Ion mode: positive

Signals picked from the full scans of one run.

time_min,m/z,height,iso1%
6.11,671.183,1.5e1,-
6.14,111.518,9.1e0,-
6.15,100.504,2.3e1,-
6.16,159.957,9.1e0,-
6.16,139.983,1.4e1,-
6.17,141.958,4.8e1,-
6.17,112.955,2.0e1,-
6.18,111.980,2.8e1,-
6.19,145.928,1.8e1,-
6.19,143.955,1.2e1,-
6.20,115.961,2.3e1,-
6.21,158.001,2.1e1,-
6.22,143.961,1.3e1,-
6.23,111.518,1.1e1,-
6.27,171.988,1.8e1,-
6.27,182.968,1.7e1,-
6.28,112.012,3.0e1,-
6.30,100.507,1.9e1,-
6.32,399.193,3.8e1,-
6.32,157.997,1.3e1,-
6.33,301.246,2.2e1,-
6.33,141.961,4.1e1,-
6.33,457.104,1.0e1,-
6.34,186.955,5.5e1,-
6.34,431.128,2.1e1,-
6.34,159.961,1.7e1,-
6.34,139.987,1.6e1,-
6.34,111.512,9.1e0,-
6.35,154.986,1.7e1,-
6.37,141.955,3.9e1,-
6.37,112.958,1.7e1,-
6.38,110.016,2.1e1,-
6.40,139.992,1.0e1,-
6.41,111.520,1.0e1,-
6.44,269.129,1.3e1,-
6.44,143.955,1.1e1,-
6.45,100.506,1.7e1,-
6.46,166.085,1.7e1,-
6.46,171.992,1.4e1,-
6.47,186.952,5.5e1,-
6.48,128.949,6.5e1,-
6.48,169.976,1.8e1,-
6.50,149.948,1.2e1,-
6.53,145.924,1.4e1,-
6.53,114.972,1.2e1,-
6.53,154.992,1.1e1,-
6.54,186.955,5.1e1,-
6.55,111.981,2.6e1,-
6.60,303.877,1.2e1,-
6.61,112.957,1.5e1,-
6.62,112.013,3.1e1,-
6.62,169.976,2.3e1,-
6.63,567.314,1.4e1,-
6.64,171.987,1.8e1,-
6.64,258.881,1.7e1,-
6.65,128.947,5.8e1,-
6.66,184.972,1.2e1,-
6.67,100.506,1.6e1,-
6.67,143.953,1.3e1,-
6.68,117.961,1.2e1,-
6.69,157.999,1.9e1,-
6.71,141.958,4.7e1,-
6.72,111.517,1.0e1,-
6.76,186.954,5.7e1,-
6.76,112.959,1.7e1,-
6.78,171.988,1.6e1,-
6.78,117.936,1.1e1,-
6.80,159.965,1.8e1,-
6.81,143.956,1.5e1,-
6.82,156.964,1.6e1,-
6.82,140.998,8.8e0,-
6.86,114.973,1.0e1,-
6.87,184.981,1.5e1,-
6.89,110.016,2.3e1,-
6.89,115.964,2.3e1,-
6.90,100.507,2.2e1,-
6.92,186.954,5.7e1,-
6.93,415.151,1.4e1,-
6.94,112.012,3.2e1,-
6.94,184.975,1.2e1,-
6.95,141.961,4.8e1,-
6.96,141.956,4.6e1,-
6.96,143.954,1.6e1,-
6.96,115.960,1.5e1,-
6.96,171.989,1.4e1,-
6.98,599.305,2.4e1,-
6.98,139.990,1.2e1,-
6.98,112.514,1.0e1,-
7.01,112.015,3.3e1,-
7.02,176.974,9.1e0,-
7.04,139.985,1.6e1,-
7.04,169.974,2.3e1,-
7.05,111.519,1.6e1,-
7.05,114.965,1.3e1,-
7.07,141.958,4.3e1,-
7.08,241.884,2.5e1,-
7.09,332.082,6.2e1,23
7.11,112.011,3.6e1,-
7.12,145.926,1.6e1,-
7.13,115.965,1.9e1,-
7.13,142.958,1.3e1,-
7.14,713.368,3.2e1,-
7.14,133.099,1.6e1,-
7.15,383.147,5.9e1,-
7.15,385.149,4.9e1,-
7.15,387.139,2.7e1,-
7.15,732.330,9.1e0,-
7.15,360.269,5.3e1,-
7.15,149.130,4.9e1,-
7.16,213.150,2.3e1,-
7.16,177.123,1.6e1,-
7.16,163.040,1.5e1,-
7.17,135.108,1.0e1,-
7.18,139.979,1.8e1,-
7.18,114.966,1.4e1,-
7.18,301.063,1.0e1,-
7.18,361.290,1.0e1,-
7.20,156.965,1.4e1,-
7.20,102.023,9.7e0,-
7.20,111.516,9.1e0,-
7.21,498.139,1.2e1,-
7.22,130.965,6.5e1,-
7.22,112.015,3.8e1,-
7.22,117.928,9.3e0,-
7.24,112.012,3.1e1,-
7.24,115.964,1.8e1,-
7.24,193.124,1.1e1,-
7.25,156.972,1.5e1,-
7.26,184.982,1.4e1,-
7.26,110.017,2.3e1,-
7.26,145.929,2.2e1,-
7.26,303.882,1.5e1,-
7.26,258.885,1.4e1,-
7.27,186.956,5.9e1,-
7.27,159.964,1.6e1,-
7.27,140.992,9.1e0,-
7.30,156.963,1.5e1,-
7.31,159.959,1.8e1,-
7.31,143.955,1.2e1,-
7.31,661.254,9.1e0,-
7.31,169.976,2.2e1,-
7.34,115.961,2.3e1,-
7.34,154.983,2.0e1,-
7.34,114.969,1.4e1,-
7.34,117.936,1.4e1,-
7.35,186.952,5.7e1,-
7.36,111.520,1.6e1,-
7.36,142.964,1.1e1,-
7.36,112.513,1.0e1,-
7.37,158.004,2.3e1,-
7.37,112.015,4.1e1,-
7.37,226.177,1.1e1,-
7.38,140.993,8.8e0,-
7.40,258.886,1.8e1,-
7.42,111.515,1.1e1,-
7.43,111.982,2.3e1,-
7.43,165.978,9.1e0,-
7.44,154.986,1.4e1,-
7.45,141.958,5.3e1,-
7.45,110.016,2.8e1,-
7.45,115.965,2.3e1,-
7.45,143.955,1.3e1,-
7.46,171.989,1.7e1,-
7.48,112.012,4.2e1,-
7.49,303.887,1.3e1,-
7.50,165.129,2.5e1,-
7.50,283.052,1.2e1,-
7.50,130.004,9.1e0,-
7.51,165.125,2.8e1,-
7.51,145.927,2.2e1,-
7.51,112.956,2.1e1,-
7.52,154.990,9.1e0,-
7.53,112.952,1.6e1,-
7.53,159.957,1.4e1,-
7.53,139.983,2.0e1,-
7.55,367.147,2.7e1,-
7.55,110.013,1.9e1,-
7.55,143.955,1.4e1,-
7.56,717.391,4.8e1,-
7.56,362.283,4.8e1,-
7.56,507.366,2.2e1,-
7.56,196.591,1.2e1,-
7.57,717.404,3.9e1,-
7.57,213.144,3.3e1,-
7.57,177.124,3.2e1,-
7.57,147.116,1.9e1,-
7.57,348.272,1.8e1,-
7.57,259.198,1.4e1,-
7.58,149.130,5.9e1,-
7.58,267.063,3.4e1,-
7.58,159.116,2.1e1,-
7.58,253.072,1.8e1,-
7.59,387.162,5.6e1,-
7.59,186.958,4.6e1,-
7.59,851.513,1.1e1,-
7.59,125.094,9.1e0,-
7.59,481.314,2.6e1,-
7.59,111.516,1.1e1,-
7.60,296.227,5.1e1,-
7.61,196.140,1.9e1,-
7.61,376.311,1.4e1,-
7.61,309.162,1.2e1,-
7.61,720.406,9.8e0,-
7.62,426.163,1.7e1,-
7.64,159.120,1.7e1,-
7.64,301.253,1.5e1,-
7.64,167.142,1.4e1,-
7.65,115.963,2.2e1,-
7.66,271.082,4.9e1,-
7.66,521.279,1.4e1,-
7.66,386.158,1.3e1,-
7.66,388.170,1.1e1,-
7.67,162.137,3.0e1,-
7.67,135.115,2.3e1,-
7.67,133.103,2.0e1,-
7.67,121.097,1.7e1,-
7.67,171.993,1.5e1,-
7.67,485.241,1.4e1,-
7.68,601.308,3.0e1,-
7.68,133.098,2.7e1,-
7.68,110.018,2.1e1,-
7.68,213.151,1.7e1,-
7.68,310.092,1.4e1,-
7.70,277.091,1.6e1,-
7.70,484.225,1.4e1,-
7.70,197.150,6.2e1,-
7.70,227.124,5.7e1,-
7.71,237.145,4.2e1,-
7.72,156.964,1.7e1,-
7.73,111.982,2.8e1,-
7.75,105.067,1.1e1,-
7.75,171.987,1.5e1,-
7.78,119.087,1.2e1,-
7.80,115.962,1.9e1,-
7.80,157.079,1.1e1,-
7.80,100.006,9.3e0,-
7.81,110.016,2.5e1,-
7.81,141.959,4.2e1,-
7.81,112.012,3.5e1,-
7.81,145.929,2.1e1,-
7.82,258.881,1.7e1,-
7.83,114.970,1.7e1,-
7.83,182.976,1.2e1,-
7.85,158.005,1.3e1,-
7.86,169.978,2.3e1,-
7.86,171.986,2.2e1,-
7.86,112.015,4.3e1,-
7.90,301.252,3.6e1,-
7.90,241.877,2.0e1,-
7.90,636.208,9.1e0,-
7.91,607.299,4.1e1,-
7.91,639.224,3.1e1,-
7.91,679.260,1.1e1,-
7.91,682.280,1.0e1,-
7.91,547.277,1.0e1,-
7.91,532.287,9.1e0,-
7.91,567.309,6.5e1,-
7.92,154.984,2.4e1,-
7.92,505.279,1.6e1,-
7.94,283.238,1.5e1,-
7.94,126.951,1.3e1,-
7.95,531.287,3.0e1,-
7.95,112.518,9.1e0,-
7.97,184.978,1.6e1,-
7.97,547.284,1.4e1,-
7.97,149.950,1.1e1,-
7.97,114.966,2.0e1,-
7.97,117.954,1.9e1,-
7.97,159.968,1.6e1,-
7.97,176.971,8.8e0,-
7.99,602.326,1.0e1,-
7.99,637.251,9.1e0,-
8.01,158.004,1.6e1,-
8.02,143.957,1.5e1,-
8.02,115.962,2.3e1,-
8.03,112.954,2.0e1,-
8.03,303.876,9.1e0,-
8.04,607.303,2.3e1,-
8.04,139.988,2.1e1,-
8.05,165.985,9.1e0,-
8.06,100.507,2.6e1,-
8.06,169.974,2.1e1,-
8.07,154.989,1.6e1,-
8.09,158.000,1.8e1,-
8.09,145.926,1.8e1,-
8.11,100.506,2.5e1,-
8.11,159.961,1.6e1,-
8.11,157.077,9.1e0,-
8.13,144.981,1.2e1,-
8.14,141.958,5.7e1,-
8.14,117.930,1.5e1,-
8.14,149.953,1.3e1,-
8.15,126.958,1.2e1,-
8.16,113.011,1.1e1,-
8.17,139.985,1.6e1,-
8.18,114.968,2.3e1,-
8.19,184.982,2.4e1,-
8.21,169.975,2.1e1,-
8.21,143.952,1.5e1,-
8.22,186.952,5.6e1,-
8.22,100.506,2.5e1,-
8.22,101.009,9.1e0,-
8.23,140.991,1.0e1,-
8.24,145.929,2.0e1,-
8.27,154.987,2.4e1,-
8.28,115.964,2.9e1,-
8.28,241.886,2.3e1,-
8.30,112.962,2.2e1,-
8.30,141.962,4.5e1,-
8.32,159.959,1.6e1,-
8.33,228.193,2.5e1,-
8.35,143.958,2.1e1,-
8.35,182.985,1.3e1,-
8.35,111.518,1.8e1,-
8.36,184.980,1.9e1,-
8.36,171.988,1.7e1,-
8.37,117.959,1.2e1,-
8.38,130.005,1.1e1,-
8.39,111.981,2.8e1,-
8.40,100.009,9.1e0,-
8.41,156.966,1.8e1,-
8.41,100.504,2.5e1,-
8.42,110.014,2.8e1,-
8.45,145.933,2.5e1,-
8.46,139.985,2.5e1,-
8.46,182.971,1.4e1,-
8.46,130.001,1.3e1,-
8.46,153.981,1.0e1,-
8.47,324.215,1.0e1,-
8.48,159.963,1.3e1,-
8.49,110.017,2.5e1,-
8.49,154.982,2.4e1,-
8.49,169.972,1.7e1,-
8.50,143.961,2.0e1,-
8.50,184.978,1.5e1,-
8.55,139.988,2.1e1,-
8.55,171.991,1.9e1,-
8.57,143.955,2.3e1,-
8.57,157.999,1.7e1,-
8.57,387.178,1.2e1,-
8.58,114.966,1.7e1,-
8.59,115.961,2.3e1,-
8.59,303.887,1.3e1,-
8.59,117.954,1.0e1,-
8.59,223.993,9.1e0,-
8.60,127.968,1.0e1,-
8.61,112.518,9.1e0,-
8.64,159.963,1.9e1,-
8.65,241.878,2.4e1,-
8.65,236.934,9.1e0,-
8.66,111.521,1.4e1,-
8.66,112.509,9.1e0,-
8.67,112.958,1.9e1,-
8.68,169.980,1.8e1,-
8.68,154.986,1.8e1,-
8.68,145.927,1.8e1,-
8.68,169.974,1.7e1,-
8.68,165.984,1.1e1,-
8.68,113.010,1.0e1,-
8.70,182.976,1.9e1,-
8.70,126.964,9.1e0,-
8.71,186.959,6.5e1,-
8.71,143.955,1.8e1,-
8.71,114.970,1.6e1,-
8.72,100.507,3.3e1,-
8.73,111.518,1.3e1,-
8.74,143.952,2.4e1,-
8.76,157.087,1.0e1,-
8.76,112.513,1.0e1,-
8.78,115.966,2.3e1,-
8.78,117.929,9.1e0,-
8.79,113.015,1.1e1,-
8.79,184.983,1.6e1,-
8.79,117.962,1.0e1,-
8.79,100.008,9.1e0,-
8.80,139.982,2.4e1,-
8.81,111.980,2.3e1,-
8.82,154.986,1.5e1,-
8.83,112.956,2.1e1,-
8.84,141.957,5.7e1,-
8.85,140.994,8.9e0,-
8.86,186.954,6.2e1,-
8.86,169.976,1.7e1,-
8.86,114.966,1.4e1,-
8.87,199.990,9.1e0,-
8.88,241.884,3.0e1,-
8.88,112.513,9.0e0,-
8.90,124.953,1.1e1,-
8.90,111.976,2.5e1,-
8.90,182.979,1.7e1,-
8.91,157.997,1.7e1,-
8.95,184.982,2.0e1,-
8.95,156.976,1.4e1,-
8.95,126.962,1.0e1,-
8.96,159.966,1.3e1,-
8.96,128.952,6.5e1,-
8.96,143.961,1.9e1,-
8.97,159.961,2.0e1,-
8.97,117.934,9.1e0,-
8.98,172.974,9.5e0,-
